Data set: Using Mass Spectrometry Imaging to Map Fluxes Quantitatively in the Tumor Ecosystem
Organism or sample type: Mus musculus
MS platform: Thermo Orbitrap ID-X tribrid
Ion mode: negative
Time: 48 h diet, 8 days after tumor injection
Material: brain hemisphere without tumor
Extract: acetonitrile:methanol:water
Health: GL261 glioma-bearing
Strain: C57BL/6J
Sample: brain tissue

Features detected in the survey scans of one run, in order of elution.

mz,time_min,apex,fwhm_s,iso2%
319.044,7.62,1.9e4,12,-
221.060,7.62,1.4e4,12,-
166.054,7.62,1.3e4,21,-
306.077,7.62,1.1e4,51,-
102.056,7.62,9.3e3,46,-
266.088,7.62,8.9e3,12,-
157.123,7.62,6.3e3,8,-
147.030,7.62,4.6e3,25,-
123.902,7.62,3.7e3,28,-
180.952,7.62,3.6e3,37,-
364.065,7.62,2.9e3,6,-
175.025,7.62,2.9e3,28,-
136.962,7.62,2.7e3,13,-
414.977,7.62,2.2e3,10,-
159.965,7.62,2.1e3,23,-
254.015,7.62,1.9e3,29,-
276.980,7.62,1.8e3,10,-
262.994,7.62,1.8e3,8,-
267.072,7.62,1.8e3,37,-
706.987,7.62,1.7e3,10,-
103.999,7.62,1.7e3,51,-
101.061,7.62,1.6e3,21,-
171.103,7.62,1.5e3,51,-
113.036,7.62,1.5e3,21,-
221.030,7.65,2.3e4,12,-
283.264,7.65,1.3e4,51,-
282.020,7.65,1.2e4,10,-
587.030,7.65,1.2e4,12,-
293.176,7.65,8.6e3,50,-
149.045,7.65,6.2e3,10,-
93.019,7.65,4.9e3,54,-
178.051,7.65,4.6e3,26,-
685.005,7.65,4.0e3,10,-
145.014,7.65,3.0e3,23,-
87.003,7.65,2.6e3,15,-
481.050,7.65,2.6e3,12,-
131.035,7.65,2.5e3,32,-
162.982,7.65,2.4e3,41,-
116.072,7.65,2.4e3,13,-
116.959,7.65,2.1e3,25,-
171.139,7.65,2.0e3,41,-
124.040,7.65,2.0e3,21,-
282.522,7.65,1.9e3,10,-
341.109,7.65,1.9e3,12,-
170.997,7.65,1.8e3,19,-
363.045,7.65,1.7e3,10,-
663.024,7.65,1.7e3,12,-
100.040,7.65,1.7e3,54,-
143.108,7.65,1.6e3,23,-
217.119,7.65,1.5e3,8,-
255.233,7.68,3.3e4,51,-
179.020,7.68,2.0e4,10,-
191.020,7.68,1.0e4,38,-
180.521,7.68,9.5e3,8,-
91.040,7.68,3.6e3,23,-
154.965,7.68,3.0e3,12,-
91.030,7.68,1.7e3,23,-
189.004,7.68,1.5e3,12,-
254.991,7.68,1.5e3,10,-
609.011,7.68,1.5e3,10,-
195.906,7.72,5.3e3,42,-
289.116,7.72,5.3e3,10,-
259.014,7.72,4.2e3,17,-
121.029,7.72,3.6e3,33,-
92.025,7.72,3.4e3,13,-
135.045,7.72,1.9e3,57,-
125.900,7.72,1.8e3,44,-
130.998,7.72,1.5e3,10,-
233.030,7.72,1.5e3,17,-
180.522,7.75,2.3e4,8,-
460.028,7.75,1.9e4,12,-
725.109,7.75,1.6e4,8,-
440.028,7.75,1.1e4,12,-
747.092,7.75,5.3e3,10,-
282.085,7.75,4.9e3,12,-
130.087,7.75,3.8e3,32,-
519.994,7.75,3.5e3,12,-
175.036,7.75,2.9e3,10,-
538.015,7.75,2.8e3,13,-
90.513,7.75,2.5e3,12,-
400.007,7.75,2.3e3,12,-
170.997,7.75,2.2e3,17,-
140.917,7.75,2.0e3,42,-
142.051,7.75,2.0e3,45,-
462.011,7.75,1.5e3,13,-
558.003,7.75,1.5e3,12,-
95.980,7.78,1.4e4,50,-
482.010,7.78,7.3e3,13,-
406.015,7.78,6.1e3,12,-
157.123,7.78,5.7e3,15,-
237.125,7.78,4.8e3,48,-
99.020,7.78,3.6e3,134,-
80.965,7.78,3.3e3,38,-
74.025,7.78,3.2e3,46,-
348.912,7.78,1.8e3,27,-
149.047,7.78,1.6e3,13,-
112.986,7.81,1.7e4,133,-
126.905,7.81,1.4e4,54,-
100.986,7.81,9.4e3,34,-
75.009,7.81,8.1e3,19,-
